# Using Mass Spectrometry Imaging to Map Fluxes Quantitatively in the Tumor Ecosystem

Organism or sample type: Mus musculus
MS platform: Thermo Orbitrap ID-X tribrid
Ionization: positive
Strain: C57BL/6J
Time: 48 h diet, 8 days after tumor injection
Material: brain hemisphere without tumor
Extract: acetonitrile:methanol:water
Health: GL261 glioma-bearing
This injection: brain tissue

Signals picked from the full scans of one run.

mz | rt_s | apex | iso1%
93.034 | 101 | 4.8e3 | -
544.340 | 103 | 3.7e4 | 34
288.181 | 103 | 2.7e4 | -
651.567 | 103 | 1.8e4 | 42
466.330 | 103 | 1.8e4 | 28
106.053 | 103 | 1.6e4 | -
691.599 | 103 | 1.6e4 | 50
121.086 | 103 | 1.1e4 | -
206.154 | 103 | 9.5e3 | -
132.102 | 103 | 8.2e3 | -
412.382 | 103 | 8.1e3 | -
117.032 | 103 | 6.8e3 | -
107.060 | 103 | 6.7e3 | -
109.076 | 103 | 5.7e3 | -
111.055 | 103 | 5.7e3 | -
829.696 | 103 | 5.7e3 | -
198.149 | 103 | 4.8e3 | -
145.985 | 103 | 4.4e3 | -
818.637 | 103 | 3.9e3 | -
134.096 | 103 | 3.9e3 | -
103.955 | 103 | 3.9e3 | -
276.144 | 103 | 3.9e3 | -
526.293 | 105 | 6.6e4 | 30
525.365 | 105 | 5.0e4 | 27
665.583 | 105 | 4.6e4 | 51
100.076 | 105 | 3.7e4 | -
527.381 | 105 | 2.2e4 | -
529.303 | 105 | 2.2e4 | -
568.340 | 105 | 1.9e4 | 49
152.071 | 105 | 1.5e4 | -
547.350 | 105 | 1.4e4 | -
227.175 | 105 | 1.2e4 | -
485.334 | 105 | 1.1e4 | -
90.091 | 105 | 1.0e4 | -
150.091 | 105 | 1.0e4 | -
571.350 | 105 | 9.8e3 | -
123.964 | 105 | 7.1e3 | -
94.065 | 105 | 5.5e3 | -
290.269 | 105 | 5.0e3 | -
530.324 | 105 | 4.8e3 | -
279.093 | 105 | 3.8e3 | -
195.185 | 105 | 3.4e3 | -
91.054 | 107 | 6.8e4 | -
298.274 | 107 | 6.1e4 | 26
502.293 | 107 | 5.4e4 | 22
282.279 | 107 | 5.4e4 | 24
138.091 | 107 | 4.8e4 | -
480.309 | 107 | 4.4e4 | 34
146.980 | 107 | 4.2e4 | -
372.311 | 107 | 4.2e4 | 25
400.342 | 107 | 3.7e4 | 25
280.263 | 107 | 3.4e4 | -
508.380 | 107 | 3.0e4 | -
507.377 | 107 | 2.9e4 | -
464.314 | 107 | 2.8e4 | 22
511.390 | 107 | 2.7e4 | -
509.383 | 107 | 2.6e4 | -
130.086 | 107 | 2.1e4 | -
504.367 | 107 | 2.1e4 | -
398.327 | 107 | 2.0e4 | -
505.370 | 107 | 1.9e4 | -
512.393 | 107 | 1.8e4 | -
494.324 | 107 | 1.5e4 | -
483.318 | 107 | 1.5e4 | -
261.175 | 107 | 1.5e4 | -
502.360 | 107 | 1.4e4 | -
513.397 | 107 | 1.4e4 | -
503.363 | 107 | 1.3e4 | -
393.329 | 107 | 1.1e4 | -
520.340 | 107 | 1.0e4 | -
424.342 | 107 | 7.2e3 | -
313.119 | 107 | 4.0e3 | -
125.107 | 107 | 3.6e3 | -
454.293 | 109 | 6.1e4 | -
239.139 | 109 | 4.8e4 | 18
212.092 | 109 | 3.5e4 | -
344.280 | 109 | 3.3e4 | -
506.373 | 109 | 3.1e4 | -
430.348 | 109 | 3.0e4 | 69
457.303 | 109 | 2.6e4 | -
510.387 | 109 | 2.5e4 | -
370.295 | 109 | 2.4e4 | -
114.065 | 109 | 2.1e4 | -
343.295 | 109 | 1.8e4 | -
380.337 | 109 | 1.6e4 | -
382.344 | 109 | 1.4e4 | -
166.086 | 109 | 1.3e4 | -
421.343 | 109 | 1.1e4 | -
521.344 | 109 | 9.6e3 | -
136.076 | 109 | 8.7e3 | -
125.071 | 109 | 7.0e3 | -
400.244 | 109 | 6.1e3 | -
164.107 | 109 | 4.4e3 | -
131.048 | 109 | 3.8e3 | -
635.159 | 111 | 7.4e4 | -
636.166 | 111 | 6.3e4 | 39
81.044 | 111 | 4.8e4 | -
326.217 | 111 | 4.4e4 | -
96.044 | 111 | 3.0e4 | -
153.064 | 111 | 2.6e4 | -
